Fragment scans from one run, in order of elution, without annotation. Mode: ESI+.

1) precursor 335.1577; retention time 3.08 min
large, >40%: m/z 257.1283 285.1231 303.1337
medium, 10-40%: m/z 229.1331
small, <10%: m/z 243.1122 259.1438

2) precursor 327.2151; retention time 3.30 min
large, >40%: m/z 291.1953 327.2136
medium, 10-40%: m/z 107.0854 109.0650 119.0852 121.1013 123.0802 149.0957 273.1850
small, <10%: m/z 79.0542 81.0700 91.0540 93.0697 95.0488 95.0853 97.0646 99.0802 105.0698 113.0595 117.0700 125.0959 131.0854 133.1009 145.1010 161.0966 175.1117 219.1377 309.2060

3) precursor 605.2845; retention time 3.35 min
large, >40%: m/z 605.2845
medium, 10-40%: m/z 149.0117 293.0548 333.1733 351.1839
small, <10%: m/z 131.0015 191.0224 203.0216 217.0382 233.0320 241.1111 259.1220 267.0743 269.1042 269.1342 311.0630 353.1992 369.1945 436.8199 505.1923

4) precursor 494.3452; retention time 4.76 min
large, >40%: m/z 407.2762
medium, 10-40%: m/z 391.2817 494.3447
small, <10%: m/z 84.1401 115.5994 224.3677

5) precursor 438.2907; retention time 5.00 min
large, >40%: m/z 156.0325
medium, 10-40%: m/z 138.0219 266.2824
small, <10%: m/z 81.0698 83.0856 135.1167 222.9136 284.2953 420.2808 438.2940

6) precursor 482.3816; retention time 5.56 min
large, >40%: m/z 395.3127
medium, 10-40%: m/z 379.3179 482.3813

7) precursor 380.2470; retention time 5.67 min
large, >40%: m/z 321.2097 339.2203 357.2310
small, <10%: m/z 197.8176 357.1874 362.2394 380.2496

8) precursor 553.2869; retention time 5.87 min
large, >40%: m/z 535.2308 553.2851
medium, 10-40%: m/z 525.2816
small, <10%: m/z 171.8617 200.2111 223.0252 273.7329 276.7485 309.2739 444.2307 452.2561 495.2395 496.2815

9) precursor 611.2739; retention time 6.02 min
large, >40%: m/z 533.2225 593.2339
medium, 10-40%: m/z 477.2281 487.2118 505.2188 517.2587 551.2648 561.2429 565.2801
small, <10%: m/z 94.0268 151.8537 480.2166 506.2334

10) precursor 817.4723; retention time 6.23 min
large, >40%: m/z 373.1734 817.4705
medium, 10-40%: m/z 188.0683 226.1044 467.2884
small, <10%: m/z 79.0321 325.1536 353.4061 379.4655 610.3822

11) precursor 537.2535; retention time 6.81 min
large, >40%: m/z 409.2370 437.2693 509.2560 509.2905
medium, 10-40%: m/z 142.9716 421.2008 422.2478 436.2640 440.1962 449.1934 481.2596 522.2639
small, <10%: m/z 111.0763

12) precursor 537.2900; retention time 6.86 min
large, >40%: m/z 537.2902
medium, 10-40%: m/z 437.2719 509.2940
small, <10%: m/z 407.2246 409.2396 421.2439 422.2463 435.2620 436.2635 449.2374 463.2481 464.2532 465.3031 481.2629 493.2224 494.2661 508.2502 521.2557 522.2611

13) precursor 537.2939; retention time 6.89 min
large, >40%: m/z 437.2772 509.2986
medium, 10-40%: m/z 409.2385 422.2480 481.2630 522.2648
small, <10%: m/z 141.1447 165.0956 168.0984 182.2260 407.2244 435.2207 493.2257 508.2479

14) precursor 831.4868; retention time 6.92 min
large, >40%: m/z 831.4872
medium, 10-40%: m/z 324.2154 383.1949 471.2827
small, <10%: m/z 142.8554 188.0686 231.0551 265.3024 624.4005

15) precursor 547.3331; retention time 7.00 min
large, >40%: m/z 111.0441 269.0366
medium, 10-40%: m/z 194.9997 251.0260
small, <10%: m/z 83.0493 109.9760 136.9934 208.1527 460.4225 547.3292

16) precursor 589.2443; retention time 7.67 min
large, >40%: m/z 589.2443
medium, 10-40%: m/z 485.2324 513.2311
small, <10%: m/z 100.1052 154.8692 353.0395 457.2393 483.2223 486.2437 529.2265 545.2562

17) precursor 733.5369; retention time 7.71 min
large, >40%: m/z 184.0736 733.5354
medium, 10-40%: m/z 378.2618 646.5119 660.5166
small, <10%: m/z 185.0769 378.3041 553.0587 644.0433

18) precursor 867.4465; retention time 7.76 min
large, >40%: m/z 220.0346 799.4601
medium, 10-40%: m/z 148.0342 210.0506 232.1282 333.1191 391.1601 475.2546 578.3187 624.3976 679.3137
small, <10%: m/z 221.2067 352.6561 369.1832 397.1718 409.1690 419.4530 502.1248 510.2572 657.3312 674.9909 763.3978

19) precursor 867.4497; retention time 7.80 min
large, >40%: m/z 220.0345 799.4611
medium, 10-40%: m/z 148.0339 210.0498 232.1280 333.1194 391.1611 475.2543 578.3179 624.3989 679.3019
small, <10%: m/z 327.7466 397.1719 409.1708 763.4022

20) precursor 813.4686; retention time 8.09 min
large, >40%: m/z 813.4757
medium, 10-40%: m/z 313.2730 314.2770
small, <10%: m/z 81.0701 95.0851 188.0678 257.2448 311.1359 383.1915 411.1865 453.2739 524.2736 552.5051

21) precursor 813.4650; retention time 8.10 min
large, >40%: m/z 813.4771
medium, 10-40%: m/z 313.2733 314.2765
small, <10%: m/z 85.9306 129.8711 191.0007 485.2706 552.5059

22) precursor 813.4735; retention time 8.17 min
large, >40%: m/z 813.4770
medium, 10-40%: m/z 311.1369 397.1725
small, <10%: m/z 95.0854 108.8775 142.0625 188.0685 222.1103 232.0001 313.2736 314.2785 320.2228 341.1815 369.1778 375.7638 404.1150 464.2501 467.2863 495.2831 510.2586 552.5060 553.3255 562.3635 608.3672 657.3240 666.4056 755.4402

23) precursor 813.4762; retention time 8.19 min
large, >40%: m/z 813.4769
medium, 10-40%: m/z 311.1362 397.1730
small, <10%: m/z 142.0627 188.0683 222.1102 283.1428 313.2736 314.2762 320.2204 369.1782 387.1892 397.1214 413.1729 464.2506 467.2889 495.2831 510.2569 552.5056 553.3255 562.3616 608.3663 611.3226 620.4020 657.3264 666.4092 755.4343 785.4803

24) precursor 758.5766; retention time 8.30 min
large, >40%: m/z 184.0732
medium, 10-40%: m/z 86.0965 671.5212
small, <10%: m/z 78.0190 124.9993 180.8943 189.8152 326.3610 758.5776

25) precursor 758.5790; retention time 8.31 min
large, >40%: m/z 184.0733
medium, 10-40%: m/z 86.0967 671.5237 758.5850
small, <10%: m/z 121.1007 124.9998 145.9397 194.1875 224.7794 328.8007 442.0528

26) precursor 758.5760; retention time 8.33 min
large, >40%: m/z 184.0732
medium, 10-40%: m/z 671.5240 758.5855
small, <10%: m/z 86.0964 124.9995 371.0141 389.2701 684.5504

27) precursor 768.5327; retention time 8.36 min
large, >40%: m/z 768.5335
medium, 10-40%: m/z 578.4808 679.5197 733.5002 751.5031
small, <10%: m/z 548.0056 567.6034 677.5127 729.9510 749.1691

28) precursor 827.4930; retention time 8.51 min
large, >40%: m/z 827.4932
medium, 10-40%: m/z 311.1364 397.1746
small, <10%: m/z 188.0683 352.7711 366.2863 369.1787 385.1035 388.9679 486.1458 509.2946 567.3401 622.3829 657.3218

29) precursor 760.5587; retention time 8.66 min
large, >40%: m/z 264.2685
medium, 10-40%: m/z 184.0738 548.5042
small, <10%: m/z 82.0651 109.1012 252.2707 354.8362 385.0648 401.2271 593.5091

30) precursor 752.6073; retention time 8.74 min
large, >40%: m/z 252.1444 752.6057
medium, 10-40%: m/z 118.0864 236.1495 470.3468 488.3591 498.3779 516.3921
small, <10%: m/z 96.9689 100.0764 162.9021 252.1187 321.7564 447.8143 454.3873

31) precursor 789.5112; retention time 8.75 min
large, >40%: m/z 789.5117
medium, 10-40%: m/z 497.3112 533.2688
small, <10%: m/z 97.0286 125.8666 183.0077 306.8177 376.3025 419.7464 506.0013 673.9768

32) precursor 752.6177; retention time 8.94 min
large, >40%: m/z 252.1441 752.6159
medium, 10-40%: m/z 118.0863 236.1494 470.3482 488.3589 498.3804 516.3892 576.4968
small, <10%: m/z 95.0856 216.1226 352.7665 500.3936

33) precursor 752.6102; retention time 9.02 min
large, >40%: m/z 252.1441 752.6080
medium, 10-40%: m/z 118.0863 236.1487 470.3463 488.3590 498.3805 516.3859
small, <10%: m/z 114.8624 120.1275 182.9637 193.0932 216.1236 426.3594 482.3861 566.8224

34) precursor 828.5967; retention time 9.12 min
large, >40%: m/z 741.5265
medium, 10-40%: m/z 347.2190 828.5978
small, <10%: m/z 81.0702 85.0285 201.0577 329.2151 459.2732 568.5317 570.6060 587.4244 657.5385 769.5270

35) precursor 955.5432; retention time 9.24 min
large, >40%: m/z 513.1769 555.1876 572.1906 627.2090 645.2193
medium, 10-40%: m/z 523.1565 677.2454
small, <10%: m/z 484.1390 550.1845 551.1927 567.1879 573.1995 595.1830 609.1984 955.5438

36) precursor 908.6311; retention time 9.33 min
large, >40%: m/z 552.5350 570.5461
medium, 10-40%: m/z 266.2842 284.2947
small, <10%: m/z 81.0697 83.0855 95.0855 97.1014 109.1011 123.1158 254.2838 286.2746 534.5229 728.5619

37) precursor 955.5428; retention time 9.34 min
large, >40%: m/z 513.1765 555.1882 572.1905 627.2090 645.2189
medium, 10-40%: m/z 523.1635 551.1911 609.1970 677.2473
small, <10%: m/z 174.1408 395.4189 449.8819 521.1779 522.1517 549.1836 550.1838 567.1885 573.1991 577.1713 595.1852 775.5840

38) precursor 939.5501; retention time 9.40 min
large, >40%: m/z 556.1954 629.2256
medium, 10-40%: m/z 497.1822
small, <10%: m/z 92.0021 189.2274 525.5746 569.1995 585.2454 661.2536 907.5379

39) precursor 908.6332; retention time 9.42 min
large, >40%: m/z 552.5348
medium, 10-40%: m/z 266.2841 284.2958 534.5270 570.5456
small, <10%: m/z 81.0699 83.0857 85.0804 91.8645 95.0857 97.1013 109.1008 243.2303 272.2861 286.2735 546.1618 554.5332 630.2415 728.5670

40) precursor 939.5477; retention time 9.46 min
large, >40%: m/z 556.1954 629.2247
medium, 10-40%: m/z 497.1823
small, <10%: m/z 524.1648 569.2029 587.2137 597.2021

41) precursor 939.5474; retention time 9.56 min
large, >40%: m/z 556.1954 629.2245
medium, 10-40%: m/z 497.1815
small, <10%: m/z 569.2029 587.2117 597.1995 661.2534

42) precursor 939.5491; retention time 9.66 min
large, >40%: m/z 556.1955 629.2249
medium, 10-40%: m/z 497.1823
small, <10%: m/z 569.2033 661.2547

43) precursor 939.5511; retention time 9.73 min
large, >40%: m/z 556.1951 629.2263
medium, 10-40%: m/z 497.1820
small, <10%: m/z 121.0530 150.1409 569.2042 587.6318 634.1829 661.2501 814.4384

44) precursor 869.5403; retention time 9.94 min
large, >40%: m/z 869.5399
medium, 10-40%: m/z 383.1582 587.3854
small, <10%: m/z 86.0358 188.0686 208.0941 262.2511 262.2796 279.0348 311.1364 345.7674 355.1659 373.1755 390.2990 450.2357 473.9434 495.3234 496.2409 537.3665 565.3607 588.3896 597.3094 609.3862 643.3063 678.4466 722.4684 772.5209 825.5192

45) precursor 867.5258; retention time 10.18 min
large, >40%: m/z 589.2295
medium, 10-40%: m/z 539.1935 557.2066
small, <10%: m/z 198.2490 349.0931 409.8169 497.1797 504.0006 515.1950 516.2021 529.2123

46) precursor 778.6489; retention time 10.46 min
large, >40%: m/z 236.1495 778.6521
medium, 10-40%: m/z 144.1016 482.3819 496.4003 500.3953 514.4100
small, <10%: m/z 83.8830 144.8416 343.8550 439.7675 693.5972

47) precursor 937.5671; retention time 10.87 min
large, >40%: m/z 617.2599
medium, 10-40%: m/z 529.2455 557.2385 585.2327 895.5539
small, <10%: m/z 278.8711 282.1354 297.1582 298.1672 359.7037 401.9909 451.7011 519.9842 544.2358 589.2634 602.2331 659.2833 753.3383

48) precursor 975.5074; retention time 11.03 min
large, >40%: m/z 593.2010 609.1969
medium, 10-40%: m/z 539.1942 696.2073
small, <10%: m/z 238.2890 268.9057 381.1786 401.0954 554.4583 561.1772

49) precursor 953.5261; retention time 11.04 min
large, >40%: m/z 588.2217
medium, 10-40%: m/z 455.1696 483.1671 560.2249 587.2136 615.2090 643.2007 675.2307
small, <10%: m/z 80.8971 138.8352 165.9421 189.1115 202.2509 210.9251 350.0313 487.1981 515.1928 539.1932 555.1886 619.2469 629.2207 642.9640 647.2325 674.2286 857.1682

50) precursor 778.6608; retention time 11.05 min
large, >40%: m/z 236.1493 778.6613
medium, 10-40%: m/z 144.1016 482.3839 496.3982 500.3951 514.4096
small, <10%: m/z 75.0063 95.0851 148.9085 184.0909 211.0009 285.2587 466.5056 637.0965

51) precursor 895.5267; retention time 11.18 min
large, >40%: m/z 541.2205 557.2025 617.2220
medium, 10-40%: m/z 483.1634 484.1700 540.2461 585.1940 616.2177
small, <10%: m/z 121.9206 153.0230 429.1913 455.1710 529.2061 539.2397

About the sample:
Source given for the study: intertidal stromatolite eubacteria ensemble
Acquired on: Q Exactive
Preparation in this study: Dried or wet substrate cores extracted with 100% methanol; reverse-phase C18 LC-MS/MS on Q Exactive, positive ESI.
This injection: method: C18 reverse phase, positive ESI, Q Exactive; extract: methanol (100%); material: stromatolite substrate core; time: day 2; core depth: bottom; setting: Middle of pool
Title: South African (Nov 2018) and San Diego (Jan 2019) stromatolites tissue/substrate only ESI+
